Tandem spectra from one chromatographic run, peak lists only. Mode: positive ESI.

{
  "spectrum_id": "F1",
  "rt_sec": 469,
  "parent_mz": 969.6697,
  "peaks": [[168.083, 12], [211.091, 8], [265.178, 8], [301.206, 8], [313.265, 8], [334.203, 10], [355.079, 8], [403.209, 8], [453.323, 9], [462.997, 9], [521.395, 11], [523.333, 9], [523.372, 18], [525.336, 10], [525.380, 10], [559.338, 12], [623.481, 8], [646.395, 9], [693.382, 8], [699.483, 8], [709.440, 7], [719.496, 11], [837.587, 17], [881.620, 28], [882.660, 8], [966.602, 8], [967.637, 12], [969.681, 100]]
}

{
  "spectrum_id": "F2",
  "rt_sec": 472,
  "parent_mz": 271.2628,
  "peaks": [[141.977, 32], [150.971, 29], [171.845, 21], [189.997, 16], [197.072, 22], [231.118, 16], [254.250, 31], [271.259, 100]]
}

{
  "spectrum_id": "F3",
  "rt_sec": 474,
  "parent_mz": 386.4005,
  "peaks": [[109.102, 13], [111.108, 11], [147.061, 14], [244.091, 11], [287.069, 14], [324.361, 21], [325.331, 13], [336.224, 9], [339.345, 33], [366.376, 14], [368.387, 100], [369.220, 7], [369.366, 11], [369.387, 9], [370.406, 11], [383.312, 11]]
}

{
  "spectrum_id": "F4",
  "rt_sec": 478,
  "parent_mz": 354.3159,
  "peaks": [[117.070, 16], [131.089, 15], [137.134, 37], [179.182, 21], [192.000, 21], [197.186, 23], [199.062, 24], [296.289, 14], [313.285, 9], [331.298, 73], [331.759, 5], [332.300, 33], [349.305, 32], [354.314, 100]]
}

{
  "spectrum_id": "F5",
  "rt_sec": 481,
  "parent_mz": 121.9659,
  "peaks": [[100.951, 3], [103.955, 13], [121.966, 100]]
}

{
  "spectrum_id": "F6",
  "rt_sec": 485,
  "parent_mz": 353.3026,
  "peaks": [[165.089, 11], [181.121, 7], [183.121, 10], [243.120, 8], [245.116, 8], [277.288, 13], [279.269, 11], [289.249, 4], [293.123, 15], [307.136, 11], [331.301, 54], [331.916, 3], [332.070, 5], [332.308, 14], [333.101, 7], [351.167, 7], [353.301, 100]]
}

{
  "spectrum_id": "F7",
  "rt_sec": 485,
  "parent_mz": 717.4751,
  "peaks": [[109.103, 1], [157.122, 3], [211.090, 2], [217.105, 2], [237.137, 2], [238.151, 2], [239.078, 2], [269.215, 2], [301.173, 2], [313.309, 2], [323.181, 3], [353.299, 2], [393.208, 4], [407.184, 2], [408.186, 3], [415.370, 2], [424.234, 3], [443.130, 2], [444.226, 1], [451.227, 2], [615.424, 2], [617.437, 2], [659.471, 8], [660.468, 4], [714.536, 2], [715.417, 2], [715.488, 3], [717.473, 100]]
}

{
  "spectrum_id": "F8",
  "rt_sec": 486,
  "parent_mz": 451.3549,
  "peaks": [[97.060, 34], [137.097, 25], [175.152, 24], [177.159, 42], [189.167, 18], [194.126, 29], [199.147, 40], [201.158, 49], [202.168, 12], [203.178, 57], [215.176, 6], [245.151, 23], [261.183, 27], [269.134, 23], [290.252, 11], [311.281, 29], [312.854, 36], [323.241, 26], [329.243, 21], [343.066, 31], [367.750, 23], [375.319, 24], [389.339, 22], [449.196, 20], [449.322, 30], [449.371, 20], [451.351, 100]]
}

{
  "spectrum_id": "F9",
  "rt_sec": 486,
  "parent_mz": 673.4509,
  "peaks": [[124.085, 5], [183.123, 3], [214.133, 2], [253.100, 3], [262.152, 3], [274.253, 4], [313.195, 2], [317.166, 3], [345.142, 3], [345.201, 3], [375.240, 2], [389.193, 2], [407.183, 2], [417.315, 2], [434.283, 3], [439.356, 3], [455.385, 3], [531.338, 3], [546.440, 4], [567.346, 3], [615.455, 11], [616.449, 5], [617.437, 4], [655.454, 3], [656.487, 3], [670.455, 3], [671.469, 4], [673.452, 100]]
}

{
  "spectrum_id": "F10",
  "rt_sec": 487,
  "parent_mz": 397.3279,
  "peaks": [[144.977, 17], [181.077, 11], [241.104, 18], [285.105, 20], [291.160, 25], [295.200, 28], [297.305, 16], [335.149, 21], [337.190, 27], [338.343, 20], [341.286, 21], [344.101, 18], [352.357, 12], [380.275, 16], [380.377, 26], [381.402, 21], [397.323, 100]]
}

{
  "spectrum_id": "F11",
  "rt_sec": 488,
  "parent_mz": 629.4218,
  "peaks": [[148.119, 15], [161.067, 8], [209.187, 8], [217.156, 10], [259.043, 11], [266.155, 11], [267.169, 14], [285.126, 9], [297.072, 10], [299.059, 9], [299.271, 12], [313.214, 19], [314.278, 12], [317.296, 8], [344.202, 10], [351.226, 11], [359.029, 11], [363.176, 8], [367.277, 8], [395.368, 10], [564.467, 9], [571.431, 12], [596.461, 10], [608.397, 13], [626.426, 10], [627.375, 9], [627.453, 10], [629.421, 100]]
}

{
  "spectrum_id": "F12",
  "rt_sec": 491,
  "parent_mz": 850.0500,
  "peaks": [[88.058, 15], [189.099, 21], [191.145, 13], [236.961, 15], [266.900, 14], [283.083, 15], [285.131, 15], [319.226, 16], [359.172, 14], [364.256, 24], [442.056, 17], [451.962, 14], [452.911, 14], [471.977, 15], [495.295, 16], [523.928, 14], [547.240, 14], [563.923, 15], [563.991, 14], [591.988, 21], [666.458, 14], [676.007, 13], [807.913, 26], [808.003, 100], [808.079, 43], [809.004, 29], [846.632, 13], [850.039, 57]]
}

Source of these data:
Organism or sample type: Homo sapiens
Acquired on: maXis
Study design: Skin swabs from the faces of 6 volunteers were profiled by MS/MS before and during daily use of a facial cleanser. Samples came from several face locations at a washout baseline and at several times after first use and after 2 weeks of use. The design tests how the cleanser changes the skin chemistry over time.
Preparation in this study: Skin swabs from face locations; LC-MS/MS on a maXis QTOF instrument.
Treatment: Colgate facial cleanser
Material: facial skin swab
Time: day 14, 84 hours after use
Study: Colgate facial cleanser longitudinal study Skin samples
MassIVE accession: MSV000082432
